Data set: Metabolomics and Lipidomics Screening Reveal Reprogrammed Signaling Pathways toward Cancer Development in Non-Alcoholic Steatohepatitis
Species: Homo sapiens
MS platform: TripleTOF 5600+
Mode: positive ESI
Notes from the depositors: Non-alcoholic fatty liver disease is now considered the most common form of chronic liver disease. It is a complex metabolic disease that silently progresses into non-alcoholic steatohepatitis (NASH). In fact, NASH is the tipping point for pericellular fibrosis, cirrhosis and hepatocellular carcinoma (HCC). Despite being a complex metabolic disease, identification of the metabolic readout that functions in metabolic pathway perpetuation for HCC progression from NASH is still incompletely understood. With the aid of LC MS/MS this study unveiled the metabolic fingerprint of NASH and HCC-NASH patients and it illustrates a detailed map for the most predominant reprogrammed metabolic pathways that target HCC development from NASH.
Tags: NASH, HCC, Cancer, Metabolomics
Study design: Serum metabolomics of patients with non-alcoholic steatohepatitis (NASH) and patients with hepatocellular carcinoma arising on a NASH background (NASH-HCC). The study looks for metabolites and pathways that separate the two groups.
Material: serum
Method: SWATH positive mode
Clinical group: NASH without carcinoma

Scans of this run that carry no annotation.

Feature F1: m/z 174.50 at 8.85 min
70.065[332]
109.103[402]
133.066[480]
135.043[589]
143.079[414]
149.023[461]
152.060[330]
157.079[373]
162.112[999]
165.067[317]

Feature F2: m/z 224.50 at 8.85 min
91.053[303]
93.070[267]
120.081[671]
149.023[938]
159.065[341]
165.054[427]
177.057[339]
205.158[999]
219.169[269]
220.179[454]

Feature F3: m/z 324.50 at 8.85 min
120.080[386]
149.023[335]
161.096[363]
187.115[319]
197.926[440]
200.169[332]
301.142[999]
303.170[408]
313.160[347]
315.172[762]

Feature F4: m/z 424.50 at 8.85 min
207.031[352]
221.087[233]
295.106[412]
385.165[403]
399.262[781]
400.262[244]
409.189[439]
413.238[349]
416.202[319]
421.241[999]

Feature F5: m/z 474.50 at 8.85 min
86.096[662]
132.101[796]
263.137[725]
296.150[593]
306.120[493]
324.146[939]
445.118[590]
463.727[695]
471.729[999]
472.237[717]

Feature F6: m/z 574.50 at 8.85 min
120.079[697]
175.107[545]
177.086[630]
489.224[711]
551.202[499]
553.220[502]
563.417[580]
564.364[999]
565.243[691]
565.729[617]

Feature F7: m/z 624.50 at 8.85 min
355.069[228]
606.335[999]
606.834[581]
607.334[401]
610.187[393]
611.180[331]
612.180[223]
617.324[614]
617.823[475]
619.490[225]

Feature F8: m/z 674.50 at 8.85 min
175.107[221]
289.150[409]
418.196[340]
489.231[675]
602.316[298]
655.285[999]
655.781[785]
656.286[317]
657.292[229]
666.271[623]

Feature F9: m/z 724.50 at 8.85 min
289.153[145]
489.232[250]
701.393[182]
713.335[270]
714.340[258]
717.366[999]
718.368[381]
718.698[152]
719.381[312]
720.391[184]

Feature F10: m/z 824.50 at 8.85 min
801.388[161]
803.788[139]
804.402[144]
806.297[398]
809.338[142]
811.376[999]
812.376[561]
813.386[137]
819.169[148]
819.674[157]

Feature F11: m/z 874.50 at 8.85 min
690.309[75]
851.403[81]
852.417[75]
854.447[72]
856.502[80]
863.455[111]
864.415[999]
865.412[446]
866.428[125]
867.313[93]

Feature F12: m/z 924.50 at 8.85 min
811.373[55]
902.355[46]
904.468[999]
905.469[540]
906.470[180]
907.463[53]
909.139[59]
909.469[40]
921.450[59]

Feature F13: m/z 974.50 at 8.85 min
789.268[58]
806.295[80]
964.451[867]
965.454[426]
966.456[175]
967.465[54]
971.375[999]
972.379[602]

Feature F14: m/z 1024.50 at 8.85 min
1002.408[785]
1003.409[442]
1004.445[426]
1009.336[999]
1010.340[585]
1011.329[249]
1015.369[395]
1016.362[211]
1018.367[379]
1019.380[260]

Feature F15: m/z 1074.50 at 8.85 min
1050.474[498]
1051.473[999]
1052.479[335]
1053.015[413]
1053.266[446]
1053.511[586]
1053.764[319]
1054.020[189]
1063.534[231]
1072.457[248]

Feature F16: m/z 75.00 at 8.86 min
51.022[64]
53.002[107]
55.054[71]
56.050[76]
59.050[999]
60.045[104]
61.038[175]
69.045[154]
70.066[64]
72.082[54]

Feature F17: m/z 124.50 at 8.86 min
58.064[556]
59.048[218]
59.071[187]
65.038[128]
70.064[167]
73.065[117]
109.010[96]
114.065[106]
118.085[999]
121.026[127]

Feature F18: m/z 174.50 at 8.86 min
70.065[344]
81.070[307]
107.047[347]
115.055[310]
133.066[317]
135.047[790]
149.024[825]
157.097[329]
162.118[999]
170.098[360]

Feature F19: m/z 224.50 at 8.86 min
77.038[262]
91.055[285]
120.082[702]
121.065[312]
149.023[859]
150.031[236]
165.058[309]
177.127[250]
205.159[999]
211.131[281]

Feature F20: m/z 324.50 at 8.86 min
133.084[576]
197.928[320]
283.182[445]
301.136[999]
303.149[340]
305.159[329]
307.260[370]
317.108[445]
318.123[310]
319.138[310]

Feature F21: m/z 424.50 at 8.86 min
185.118[410]
207.033[236]
221.089[206]
295.107[200]
399.262[511]
413.246[195]
416.202[360]
417.205[165]
421.240[999]
422.239[218]

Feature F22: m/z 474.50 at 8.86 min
86.096[800]
132.102[952]
263.138[925]
296.150[736]
324.147[999]
445.120[874]
452.737[745]
453.211[834]
463.729[908]
471.736[971]

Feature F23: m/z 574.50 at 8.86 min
120.080[459]
177.091[425]
489.229[999]
551.217[653]
554.226[391]
555.270[859]
563.408[550]
565.225[552]
569.266[539]
572.302[535]

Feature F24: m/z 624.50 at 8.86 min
355.071[322]
606.334[999]
606.833[647]
607.337[272]
610.183[475]
611.192[290]
612.186[192]
617.323[558]
617.825[392]
619.491[181]

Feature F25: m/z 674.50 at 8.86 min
175.108[275]
289.150[473]
418.193[416]
489.231[731]
602.311[364]
655.284[999]
655.786[790]
656.281[480]
666.268[471]
666.780[217]

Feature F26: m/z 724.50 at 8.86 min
289.148[193]
418.193[334]
489.236[302]
701.383[280]
706.349[203]
711.776[242]
713.333[502]
717.365[999]
718.369[487]
719.392[360]

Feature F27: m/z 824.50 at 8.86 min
801.400[663]
802.387[213]
803.403[231]
806.297[335]
811.370[999]
812.377[462]
818.916[338]
819.169[490]
819.416[854]
819.674[265]

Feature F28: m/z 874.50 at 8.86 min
857.442[108]
858.372[103]
864.025[90]
864.406[999]
865.420[486]
866.422[109]
868.111[117]
868.451[159]
868.784[146]
869.119[87]

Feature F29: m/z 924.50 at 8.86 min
811.365[44]
902.361[44]
904.466[999]
905.471[522]
906.474[161]
907.464[53]
908.803[60]
909.138[75]
909.468[79]
921.445[50]

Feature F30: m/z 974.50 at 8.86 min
806.292[65]
964.451[999]
965.451[503]
966.454[180]
967.455[54]
971.371[877]
972.376[490]

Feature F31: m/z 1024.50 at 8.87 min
1002.400[707]
1003.407[490]
1008.440[214]
1009.328[999]
1010.332[534]
1011.317[294]
1015.356[220]
1016.369[203]
1018.371[323]
1019.381[187]

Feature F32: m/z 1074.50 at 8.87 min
1050.478[515]
1051.480[999]
1053.015[570]
1053.267[881]
1053.513[801]
1053.770[443]
1063.276[389]
1063.520[557]
1063.772[423]
1072.456[408]

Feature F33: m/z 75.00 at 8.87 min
53.001[109]
55.052[43]
58.025[45]
59.049[999]
60.049[78]
60.080[67]
61.037[221]
67.053[43]
69.045[183]

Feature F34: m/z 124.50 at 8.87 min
58.066[585]
59.050[348]
59.073[232]
65.039[160]
70.066[187]
73.065[108]
77.042[116]
108.084[98]
118.087[999]
121.030[111]

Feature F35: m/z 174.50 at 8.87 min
70.066[284]
77.038[370]
91.056[436]
93.067[382]
107.086[322]
130.066[291]
135.043[390]
149.023[678]
162.112[999]
171.106[295]

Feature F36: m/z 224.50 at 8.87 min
77.039[188]
91.054[193]
93.069[203]
120.080[373]
149.023[999]
158.027[194]
159.066[233]
161.102[186]
205.160[920]
211.130[322]

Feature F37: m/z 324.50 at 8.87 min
133.088[575]
301.144[999]
302.146[566]
307.118[502]
311.124[644]
311.197[794]
313.154[628]
317.118[975]
319.126[838]
320.158[443]

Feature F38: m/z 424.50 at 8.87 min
207.034[225]
221.085[369]
295.105[225]
385.143[202]
399.260[595]
407.200[248]
413.238[380]
416.195[369]
421.241[999]
422.251[212]

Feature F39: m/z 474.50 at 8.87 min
132.101[819]
166.087[566]
263.140[783]
296.150[743]
324.145[801]
341.017[585]
445.121[878]
453.197[556]
463.727[693]
471.736[999]

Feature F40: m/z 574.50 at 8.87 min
489.228[864]
551.212[534]
553.247[999]
555.297[857]
563.260[517]
565.231[665]
565.733[908]
566.218[561]
569.268[712]
571.254[715]

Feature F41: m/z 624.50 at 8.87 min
355.067[277]
606.327[999]
606.828[774]
607.326[306]
610.184[578]
611.176[339]
617.318[679]
617.474[279]
617.813[491]
619.484[373]

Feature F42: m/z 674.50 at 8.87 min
175.106[235]
289.150[379]
418.193[330]
489.229[564]
655.285[999]
655.784[695]
656.282[345]
663.269[248]
666.272[375]
666.775[387]

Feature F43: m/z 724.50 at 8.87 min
489.230[251]
602.309[227]
700.778[221]
701.390[263]
712.203[223]
713.341[308]
714.328[191]
717.364[999]
718.371[486]
719.377[258]

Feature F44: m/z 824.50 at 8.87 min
801.391[837]
802.393[293]
806.293[357]
811.380[999]
812.375[348]
818.917[418]
819.174[835]
819.422[907]
819.668[616]
819.924[258]

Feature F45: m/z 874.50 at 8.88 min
850.836[185]
857.440[117]
863.438[129]
864.416[999]
865.417[526]
868.115[228]
868.449[393]
868.781[202]
869.120[132]
869.452[109]

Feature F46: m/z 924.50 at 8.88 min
811.375[63]
904.469[999]
905.472[522]
906.476[173]
907.470[50]
908.802[51]
909.145[107]
909.476[93]
909.810[46]
921.451[48]

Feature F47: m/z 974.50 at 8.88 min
789.279[51]
806.295[68]
964.448[888]
965.452[443]
966.454[143]
967.446[40]
971.372[999]
972.376[583]

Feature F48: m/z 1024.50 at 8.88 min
1002.405[803]
1003.410[505]
1004.443[376]
1008.432[217]
1009.337[999]
1010.330[559]
1011.330[175]
1014.483[202]
1015.384[312]
1018.375[318]

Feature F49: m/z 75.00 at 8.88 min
53.003[67]
53.040[64]
58.066[63]
59.051[999]
60.057[79]
61.042[68]
65.038[59]
69.045[180]

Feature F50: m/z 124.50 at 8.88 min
58.066[685]
59.049[260]
59.072[183]
65.039[172]
67.056[95]
70.065[169]
73.065[102]
118.087[999]
119.089[107]
121.030[206]

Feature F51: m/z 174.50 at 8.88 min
93.067[342]
103.045[297]
120.081[295]
135.044[489]
135.111[354]
149.023[569]
153.129[427]
162.113[999]
163.040[300]
172.112[339]

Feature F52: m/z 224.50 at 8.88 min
93.069[247]
120.079[287]
149.022[844]
159.064[404]
165.054[234]
205.159[999]
206.167[230]
211.131[291]
219.175[317]
220.181[313]

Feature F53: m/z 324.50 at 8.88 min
112.896[246]
210.176[248]
283.103[372]
283.181[313]
301.136[999]
302.099[253]
309.158[344]
311.207[276]
317.118[430]
321.141[305]

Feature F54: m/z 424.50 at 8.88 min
221.082[363]
295.103[319]
385.167[286]
399.260[519]
400.260[245]
407.196[235]
409.174[357]
413.236[342]
416.192[448]
421.238[999]

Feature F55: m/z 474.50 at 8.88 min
132.102[756]
221.085[606]
263.136[590]
324.144[665]
341.017[947]
369.120[620]
429.085[872]
445.120[999]
463.730[719]
471.737[799]

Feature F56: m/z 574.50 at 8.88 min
120.083[630]
177.090[798]
355.074[631]
489.231[822]
553.241[674]
562.324[825]
564.365[766]
565.232[799]
565.725[999]
572.273[683]

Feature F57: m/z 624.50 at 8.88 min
355.070[269]
606.331[999]
606.833[562]
607.335[230]
610.184[519]
611.182[221]
612.179[310]
617.317[426]
617.815[369]
619.488[321]

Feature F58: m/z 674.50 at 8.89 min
120.082[545]
253.120[601]
489.229[415]
611.246[437]
655.274[712]
655.775[478]
663.267[999]
663.769[646]
664.272[342]
666.274[262]

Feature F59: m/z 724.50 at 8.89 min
489.227[208]
701.224[261]
701.387[180]
702.290[205]
704.736[287]
712.225[239]
713.321[274]
717.356[999]
718.371[417]
719.384[265]

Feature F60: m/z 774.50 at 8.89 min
752.812[219]
753.714[207]
757.362[999]
758.221[246]
758.383[523]
759.221[245]
760.222[245]
760.746[239]
763.427[309]
771.718[254]

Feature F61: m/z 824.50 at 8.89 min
263.143[188]
801.388[923]
802.391[394]
811.373[631]
812.385[325]
818.921[315]
819.169[972]
819.418[999]
819.669[652]
819.922[385]

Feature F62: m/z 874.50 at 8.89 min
272.173[202]
655.403[175]
819.083[183]
851.026[175]
864.406[999]
865.423[413]
868.109[357]
868.438[440]
868.776[275]
869.105[226]

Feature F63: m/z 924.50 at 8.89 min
811.366[60]
904.468[999]
905.474[546]
906.475[160]
907.470[43]
908.801[59]
909.138[99]
909.469[70]
909.804[46]
921.452[47]

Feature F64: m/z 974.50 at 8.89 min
789.272[48]
806.296[100]
964.454[813]
965.455[415]
966.456[132]
967.455[57]
971.376[999]
972.377[637]

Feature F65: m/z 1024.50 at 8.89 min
1002.406[713]
1003.411[538]
1004.431[348]
1009.338[999]
1010.327[482]
1011.335[347]
1014.501[455]
1015.012[498]
1015.502[334]
1018.382[270]

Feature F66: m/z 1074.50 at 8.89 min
1050.481[659]
1051.482[999]
1052.492[536]
1053.020[731]
1053.271[756]
1053.522[732]
1063.529[693]
1063.779[498]
1070.447[428]
1072.457[461]

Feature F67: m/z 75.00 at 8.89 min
53.002[110]
53.037[43]
58.028[49]
58.064[43]
59.049[999]
60.043[41]
61.033[135]
65.037[41]
69.043[144]
70.063[53]

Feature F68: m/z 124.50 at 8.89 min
58.066[424]
59.050[225]
59.073[153]
65.039[90]
70.066[147]
72.081[161]
77.039[104]
91.054[116]
118.088[999]
121.028[131]

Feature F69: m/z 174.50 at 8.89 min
70.065[481]
77.038[437]
79.052[425]
91.053[553]
93.069[549]
107.047[682]
135.043[579]
149.022[999]
162.113[898]
163.038[471]

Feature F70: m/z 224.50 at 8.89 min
93.069[312]
120.080[238]
149.023[997]
159.065[501]
177.056[344]
205.157[999]
211.131[542]
217.108[244]
220.183[359]
222.112[253]

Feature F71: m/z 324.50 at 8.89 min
195.102[306]
199.170[311]
241.095[426]
283.113[450]
301.139[999]
311.124[346]
315.206[390]
317.113[617]
319.135[308]
321.139[438]

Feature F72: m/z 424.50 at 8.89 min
221.088[270]
295.105[299]
385.163[229]
399.263[633]
409.190[275]
413.240[781]
416.199[501]
421.187[351]
421.247[999]
422.242[265]

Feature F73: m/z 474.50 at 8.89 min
86.096[575]
132.102[679]
263.140[703]
296.154[708]
324.147[998]
341.020[620]
397.188[495]
445.122[651]
471.740[999]
472.239[695]

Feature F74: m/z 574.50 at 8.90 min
369.124[536]
449.234[664]
551.286[851]
552.213[567]
554.227[999]
555.269[973]
562.337[516]
563.430[892]
565.235[520]
571.240[493]

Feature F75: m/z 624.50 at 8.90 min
355.070[650]
606.331[808]
606.830[859]
607.330[396]
610.171[906]
611.177[711]
617.324[999]
617.479[453]
617.827[585]
619.489[519]

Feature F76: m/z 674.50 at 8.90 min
120.082[889]
253.121[970]
497.202[258]
610.749[480]
611.251[501]
655.279[385]
655.769[290]
663.269[999]
663.770[788]
664.273[415]

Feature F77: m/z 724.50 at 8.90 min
701.231[777]
701.722[594]
704.232[578]
704.735[717]
705.737[315]
712.213[698]
712.702[349]
717.358[999]
718.372[475]
719.375[577]

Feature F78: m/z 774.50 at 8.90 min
263.140[200]
753.683[195]
756.721[202]
757.359[999]
758.229[315]
758.363[621]
759.225[246]
759.366[295]
769.338[272]
769.991[239]

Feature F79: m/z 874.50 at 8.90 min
272.167[209]
371.238[238]
851.220[276]
864.414[999]
865.402[681]
868.110[467]
868.444[981]
868.777[436]
869.121[332]
869.460[200]

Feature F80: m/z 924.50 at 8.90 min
811.381[51]
904.468[999]
905.472[512]
906.475[193]
907.481[45]
908.800[59]
909.136[81]
909.470[57]
909.805[44]
921.429[58]

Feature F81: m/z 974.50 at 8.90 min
789.271[51]
806.301[54]
964.453[999]
965.458[521]
966.461[164]
967.455[56]
971.378[847]
972.381[481]

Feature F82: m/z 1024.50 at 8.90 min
1002.409[527]
1003.400[252]
1004.445[213]
1006.498[221]
1009.335[999]
1010.331[477]
1014.501[606]
1015.004[704]
1015.508[492]
1016.003[232]

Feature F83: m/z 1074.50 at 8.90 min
1051.478[980]
1052.479[544]
1053.013[853]
1053.268[886]
1053.514[999]
1063.025[513]
1063.270[685]
1063.536[667]
1063.772[746]
1064.025[641]

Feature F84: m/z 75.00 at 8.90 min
53.000[59]
59.050[999]
60.048[163]
60.079[134]
61.027[123]
69.043[148]
70.064[85]

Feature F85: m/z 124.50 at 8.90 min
58.064[644]
59.049[266]
59.070[210]
65.038[180]
70.064[195]
73.064[116]
91.051[141]
93.040[130]
118.083[999]
121.030[106]

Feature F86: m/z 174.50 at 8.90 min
93.065[285]
105.068[402]
129.068[298]
133.064[367]
135.043[602]
149.022[673]
157.093[398]
162.109[999]
170.093[392]
171.100[370]

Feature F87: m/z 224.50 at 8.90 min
120.079[233]
129.071[204]
149.022[703]
159.064[305]
165.054[240]
203.053[187]
205.159[999]
211.129[356]
219.175[227]
220.181[315]

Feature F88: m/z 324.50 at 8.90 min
112.895[648]
120.079[523]
197.930[764]
241.096[473]
301.144[999]
302.112[848]
305.160[527]
307.103[476]
317.123[638]
321.130[894]

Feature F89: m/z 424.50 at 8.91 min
207.031[476]
221.081[669]
295.101[637]
399.262[808]
405.152[333]
409.194[334]
413.234[616]
416.188[458]
417.198[405]
421.236[999]

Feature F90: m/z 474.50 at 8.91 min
86.096[774]
132.102[678]
263.142[999]
324.148[894]
341.022[886]
429.089[654]
445.123[925]
453.216[753]
471.737[736]
472.243[596]

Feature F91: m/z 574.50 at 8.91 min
551.324[579]
553.230[902]
555.250[993]
559.387[586]
559.473[792]
561.477[704]
562.315[677]
562.478[911]
563.426[999]
565.231[883]

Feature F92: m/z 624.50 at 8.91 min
355.069[403]
606.329[999]
606.834[587]
607.333[284]
610.179[498]
611.184[333]
617.323[727]
617.473[280]
617.820[380]
619.486[333]

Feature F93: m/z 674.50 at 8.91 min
120.082[905]
253.120[999]
497.199[264]
610.748[243]
611.249[662]
654.767[203]
655.278[297]
663.270[981]
663.771[934]
664.273[461]

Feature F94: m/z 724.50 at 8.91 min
701.227[999]
701.723[502]
702.225[370]
704.232[780]
704.730[330]
712.222[612]
712.723[460]
713.212[290]
717.365[597]
720.198[287]

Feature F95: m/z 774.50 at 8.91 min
752.304[341]
753.164[311]
755.210[265]
757.350[999]
758.208[358]
758.358[647]
761.222[374]
763.401[275]
764.280[797]
765.275[344]

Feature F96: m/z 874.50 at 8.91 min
272.171[252]
371.237[211]
824.397[223]
857.409[259]
864.402[999]
865.409[525]
868.113[557]
868.447[639]
868.771[620]
869.114[286]

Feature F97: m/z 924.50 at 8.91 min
793.361[46]
811.376[68]
902.359[49]
904.468[999]
905.467[532]
906.470[191]
907.478[52]
908.801[59]
909.136[94]
909.461[55]

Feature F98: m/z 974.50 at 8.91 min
789.271[41]
806.293[67]
964.451[999]
965.452[484]
966.461[165]
967.456[43]
971.374[761]
972.381[420]

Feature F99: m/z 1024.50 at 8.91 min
1002.408[476]
1003.405[254]
1006.489[205]
1009.337[820]
1010.335[365]
1011.329[233]
1014.507[818]
1015.008[999]
1015.509[575]
1016.010[268]

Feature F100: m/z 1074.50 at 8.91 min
1051.474[776]
1052.460[645]
1052.997[914]
1053.263[630]
1053.507[986]
1063.268[607]
1063.520[999]
1063.775[758]
1064.020[587]
1072.451[514]

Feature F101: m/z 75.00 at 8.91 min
53.001[89]
53.038[73]
58.880[78]
59.051[999]
60.047[81]
60.080[42]
61.040[129]
68.048[52]
69.044[172]
73.067[50]

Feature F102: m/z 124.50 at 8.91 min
58.064[560]
59.048[265]
59.071[180]
65.038[141]
70.064[207]
73.064[132]
84.081[96]
116.069[99]
118.085[999]
121.028[127]

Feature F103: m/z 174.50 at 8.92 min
70.064[258]
103.040[292]
120.081[221]
133.063[283]
135.044[465]
135.108[279]
149.023[500]
153.129[222]
155.100[228]
162.110[999]

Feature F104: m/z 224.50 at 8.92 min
91.054[245]
149.025[999]
159.069[243]
165.057[348]
173.087[211]
177.058[207]
205.161[631]
211.129[320]
220.181[395]
222.115[205]

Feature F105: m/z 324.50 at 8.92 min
129.085[652]
241.100[671]
283.109[893]
301.136[994]
303.132[780]
305.128[678]
307.112[633]
309.136[926]
317.112[699]
319.141[999]

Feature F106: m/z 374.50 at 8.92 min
120.078[684]
149.021[880]
188.069[417]
205.095[354]
266.996[368]
352.164[999]
353.165[416]
355.069[596]
357.078[620]
361.132[388]

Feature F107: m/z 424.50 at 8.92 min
149.022[341]
207.031[362]
221.084[520]
295.103[460]
399.267[677]
413.245[477]
414.257[464]
416.193[747]
421.243[999]
422.244[334]

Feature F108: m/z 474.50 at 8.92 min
86.097[841]
132.104[801]
263.140[677]
296.152[826]
324.145[947]
341.021[830]
443.285[615]
445.121[821]
463.730[704]
471.737[999]

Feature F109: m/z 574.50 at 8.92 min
289.154[643]
489.225[771]
551.236[552]
553.227[931]
554.290[619]
556.257[999]
557.396[618]
561.421[579]
563.425[691]
564.355[826]

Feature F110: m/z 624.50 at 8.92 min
355.070[472]
606.325[999]
606.828[663]
610.178[761]
611.171[419]
612.172[283]
617.318[727]
617.470[254]
617.823[237]
619.485[479]

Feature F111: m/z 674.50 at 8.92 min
120.082[722]
253.121[882]
497.202[221]
610.748[593]
611.249[565]
654.265[243]
655.274[236]
663.270[999]
663.771[881]
664.276[473]

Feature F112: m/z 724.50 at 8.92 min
701.224[999]
701.726[684]
702.224[442]
704.227[894]
704.723[498]
705.228[475]
712.216[689]
712.722[497]
715.216[375]
717.362[498]

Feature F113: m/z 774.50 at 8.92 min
752.307[207]
753.174[262]
757.360[630]
758.194[319]
758.375[350]
759.212[278]
761.162[213]
763.419[325]
764.283[999]
765.294[310]

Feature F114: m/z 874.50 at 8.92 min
371.234[251]
857.336[866]
858.333[304]
864.404[999]
865.415[668]
868.117[524]
868.442[787]
868.775[628]
869.763[322]
870.084[233]

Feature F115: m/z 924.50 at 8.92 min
811.371[47]
902.381[41]
904.472[999]
905.473[514]
906.477[186]
907.484[49]
908.809[50]
909.145[45]
909.470[54]
921.449[51]

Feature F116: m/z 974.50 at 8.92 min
789.270[52]
806.304[72]
964.454[999]
965.457[585]
966.457[198]
967.456[57]
971.378[963]
972.379[579]

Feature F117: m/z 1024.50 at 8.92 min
1002.402[470]
1003.409[212]
1009.326[589]
1010.323[392]
1011.324[164]
1014.502[796]
1015.004[999]
1015.505[653]
1016.008[310]
1018.384[171]

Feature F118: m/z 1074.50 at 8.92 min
1050.472[490]
1051.483[999]
1052.458[655]
1052.986[863]
1053.261[560]
1053.503[657]
1063.269[809]
1063.518[936]
1063.764[756]
1064.019[619]
